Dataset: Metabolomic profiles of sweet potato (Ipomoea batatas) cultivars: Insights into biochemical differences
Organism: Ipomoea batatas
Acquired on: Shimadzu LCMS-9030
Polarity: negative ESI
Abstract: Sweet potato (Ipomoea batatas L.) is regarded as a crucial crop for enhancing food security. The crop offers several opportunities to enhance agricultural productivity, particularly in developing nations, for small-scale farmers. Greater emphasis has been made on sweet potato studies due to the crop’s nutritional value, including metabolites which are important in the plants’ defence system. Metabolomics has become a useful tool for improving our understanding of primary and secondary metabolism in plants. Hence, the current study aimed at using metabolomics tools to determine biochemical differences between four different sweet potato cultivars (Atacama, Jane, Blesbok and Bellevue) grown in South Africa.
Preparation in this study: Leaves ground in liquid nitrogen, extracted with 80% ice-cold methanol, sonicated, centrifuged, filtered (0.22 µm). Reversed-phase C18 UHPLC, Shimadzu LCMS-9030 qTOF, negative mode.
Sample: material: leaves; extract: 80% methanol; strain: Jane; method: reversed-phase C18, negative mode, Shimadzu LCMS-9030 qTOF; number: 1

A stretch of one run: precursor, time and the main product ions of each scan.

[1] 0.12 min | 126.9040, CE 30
126.908 : 100

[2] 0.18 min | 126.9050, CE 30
126.905 : 100

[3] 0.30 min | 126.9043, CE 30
126.904 : 100

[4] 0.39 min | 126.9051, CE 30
126.904 : 100

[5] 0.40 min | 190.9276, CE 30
153.464 : 100

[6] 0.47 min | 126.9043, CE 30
126.905 : 100

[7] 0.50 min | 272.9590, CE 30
114.989 : 100
130.983 : 19

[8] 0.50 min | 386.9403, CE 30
158.978 : 100
114.988 : 66

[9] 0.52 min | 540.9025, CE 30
158.978 : 100
114.987 : 40
244.965 : 40
426.920 : 19

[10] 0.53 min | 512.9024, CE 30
114.988 : 100

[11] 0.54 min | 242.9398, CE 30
114.988 : 100
130.985 : 11

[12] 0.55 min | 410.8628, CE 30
158.978 : 100
114.988 : 73
130.984 : 10
115.089 : 2

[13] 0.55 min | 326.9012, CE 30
114.988 : 100
158.978 : 24
130.983 : 11

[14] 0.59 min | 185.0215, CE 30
110.985 : 100

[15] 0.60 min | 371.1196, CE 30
191.056 : 100
191.144 : 3
127.039 : 2
173.046 : 2
191.131 : 1
111.045 : 1
191.158 : 1

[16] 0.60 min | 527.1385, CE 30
185.022 : 100
110.985 : 17
152.995 : 6
184.916 : 2
185.093 : 2
186.044 : 2
184.897 : 1
184.881 : 1
185.885 : 1
186.113 : 1
185.214 : 1
187.001 : 1
185.075 : 1
186.208 : 1

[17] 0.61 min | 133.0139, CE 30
124.284 : 100

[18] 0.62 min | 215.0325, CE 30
100.586 : 100

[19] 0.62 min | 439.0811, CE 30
185.025 : 100
191.055 : 86
110.985 : 70

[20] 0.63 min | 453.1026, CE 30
110.985 : 100
317.056 : 23
110.899 : 13
185.021 : 12

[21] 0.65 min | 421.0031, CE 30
111.008 : 100
191.056 : 95
191.020 : 37
129.018 : 11
173.048 : 6
173.008 : 5
127.040 : 4
131.000 : 4
100.104 : 2

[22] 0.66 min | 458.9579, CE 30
191.020 : 100
111.008 : 83
191.058 : 30
129.019 : 21
440.779 : 7

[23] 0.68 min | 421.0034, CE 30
111.008 : 100
191.019 : 43
191.056 : 30
129.018 : 8

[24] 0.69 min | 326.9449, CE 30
111.008 : 100
191.057 : 50
129.019 : 10

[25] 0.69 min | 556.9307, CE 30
191.019 : 100
111.008 : 48
173.008 : 10

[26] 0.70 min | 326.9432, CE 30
111.008 : 100
191.056 : 40
191.020 : 14
129.016 : 8

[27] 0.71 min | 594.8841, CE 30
191.020 : 100
111.008 : 37
392.905 : 31

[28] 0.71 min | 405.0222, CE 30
111.008 : 100
168.999 : 94
125.009 : 83
196.993 : 80
301.044 : 51
191.020 : 47
191.055 : 42

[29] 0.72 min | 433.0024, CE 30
191.018 : 100
111.009 : 75
171.790 : 29

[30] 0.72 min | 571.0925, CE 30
228.976 : 100
191.019 : 32
131.149 : 14

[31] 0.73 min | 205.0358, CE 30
191.021 : 100

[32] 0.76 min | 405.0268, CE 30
111.008 : 100
196.993 : 86
125.009 : 64
191.021 : 60
229.054 : 48
169.000 : 48
191.055 : 36

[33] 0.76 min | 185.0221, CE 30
110.985 : 100

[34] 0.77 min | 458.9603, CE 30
111.008 : 100
191.020 : 97
117.018 : 43
191.056 : 34
150.928 : 13
342.323 : 8

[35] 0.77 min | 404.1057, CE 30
194.696 : 100

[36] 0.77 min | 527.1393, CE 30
185.022 : 100
110.985 : 10
152.995 : 4

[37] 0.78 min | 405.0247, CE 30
111.009 : 100
196.993 : 46
191.055 : 37
125.009 : 31
257.949 : 12

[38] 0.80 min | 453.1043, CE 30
110.986 : 100
317.052 : 40
185.022 : 31

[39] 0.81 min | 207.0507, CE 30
101.025 : 100

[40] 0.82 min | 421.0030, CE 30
111.008 : 100
191.020 : 50
191.056 : 38

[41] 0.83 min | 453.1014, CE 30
317.056 : 100
164.987 : 30
110.972 : 16

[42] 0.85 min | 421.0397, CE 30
111.008 : 100
191.056 : 67
191.021 : 39
154.997 : 8

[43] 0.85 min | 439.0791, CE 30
299.519 : 100

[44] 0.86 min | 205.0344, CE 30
111.007 : 100

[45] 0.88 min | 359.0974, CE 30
135.044 : 100

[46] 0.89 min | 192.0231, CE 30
176.352 : 100

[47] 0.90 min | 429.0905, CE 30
191.056 : 100

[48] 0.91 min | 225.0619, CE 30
201.102 : 100

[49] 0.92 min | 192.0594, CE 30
112.012 : 100

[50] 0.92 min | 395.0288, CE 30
153.019 : 100

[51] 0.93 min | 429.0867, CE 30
191.056 : 100
165.555 : 4
379.745 : 2

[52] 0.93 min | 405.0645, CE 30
191.055 : 100
111.008 : 51
191.018 : 36

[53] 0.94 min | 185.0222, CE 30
110.984 : 100

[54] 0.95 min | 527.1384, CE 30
185.022 : 100
110.985 : 15
191.057 : 15
158.109 : 4

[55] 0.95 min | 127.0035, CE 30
126.906 : 100

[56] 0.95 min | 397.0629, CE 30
159.030 : 100

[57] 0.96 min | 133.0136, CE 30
127.685 : 100

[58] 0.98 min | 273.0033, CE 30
110.982 : 100

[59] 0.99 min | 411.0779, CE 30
191.056 : 100
191.401 : 42

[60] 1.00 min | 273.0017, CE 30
106.157 : 100

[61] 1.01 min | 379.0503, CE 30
196.953 : 100

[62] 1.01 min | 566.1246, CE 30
306.076 : 100
128.034 : 97
550.058 : 37

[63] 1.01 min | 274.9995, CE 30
191.055 : 100

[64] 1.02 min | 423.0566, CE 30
110.985 : 100
119.050 : 81

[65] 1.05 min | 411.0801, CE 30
191.056 : 100
173.045 : 11

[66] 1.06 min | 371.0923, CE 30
191.056 : 100
133.049 : 23
133.015 : 19

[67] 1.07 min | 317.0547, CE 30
317.055 : 100

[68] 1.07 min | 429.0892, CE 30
191.056 : 100
127.041 : 3
191.312 : 2
173.046 : 2
191.621 : 2

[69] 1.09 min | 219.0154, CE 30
120.652 : 100

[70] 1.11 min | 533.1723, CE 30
191.056 : 100
191.530 : 7
315.066 : 5

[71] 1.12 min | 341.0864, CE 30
161.026 : 100

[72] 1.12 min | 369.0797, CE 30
131.034 : 100
135.048 : 81
207.052 : 62

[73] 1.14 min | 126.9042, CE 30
126.907 : 100

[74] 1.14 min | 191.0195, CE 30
111.008 : 100

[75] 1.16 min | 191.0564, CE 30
191.053 : 100

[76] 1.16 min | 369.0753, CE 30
207.051 : 100
131.034 : 93
109.030 : 54
135.046 : 43

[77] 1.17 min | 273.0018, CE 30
137.105 : 100

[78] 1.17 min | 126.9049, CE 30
126.906 : 100

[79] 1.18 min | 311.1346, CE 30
193.893 : 100

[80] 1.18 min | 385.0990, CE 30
147.065 : 100

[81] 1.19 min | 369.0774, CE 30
131.034 : 100
207.052 : 95
135.045 : 93
179.036 : 51

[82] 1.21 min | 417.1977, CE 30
356.280 : 100

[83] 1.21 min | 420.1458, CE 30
143.047 : 100

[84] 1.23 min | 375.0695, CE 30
135.045 : 100

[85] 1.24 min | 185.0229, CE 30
163.502 : 100

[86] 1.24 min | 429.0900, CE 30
191.056 : 100
313.225 : 4

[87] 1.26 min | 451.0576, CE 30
191.055 : 100
179.034 : 78

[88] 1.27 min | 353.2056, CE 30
191.056 : 100
135.045 : 76
179.035 : 31
134.037 : 9
173.045 : 4
161.023 : 3
111.044 : 3
127.041 : 3
107.050 : 3
135.111 : 2
191.130 : 2
191.152 : 2
171.030 : 1
109.030 : 1

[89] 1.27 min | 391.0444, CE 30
216.992 : 100
135.044 : 53

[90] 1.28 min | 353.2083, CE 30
191.056 : 100
135.045 : 79
179.035 : 33
134.037 : 8
161.024 : 3
127.040 : 3
173.045 : 3
191.140 : 2
135.122 : 2
111.044 : 2
191.146 : 2
107.051 : 2
133.028 : 1
135.112 : 1

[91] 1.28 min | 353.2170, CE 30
191.056 : 100
135.045 : 77
179.034 : 36
134.036 : 7
161.024 : 4
191.139 : 4
173.045 : 4
127.039 : 3
111.044 : 2
133.029 : 2
155.035 : 2
135.125 : 2
107.049 : 1
117.033 : 1
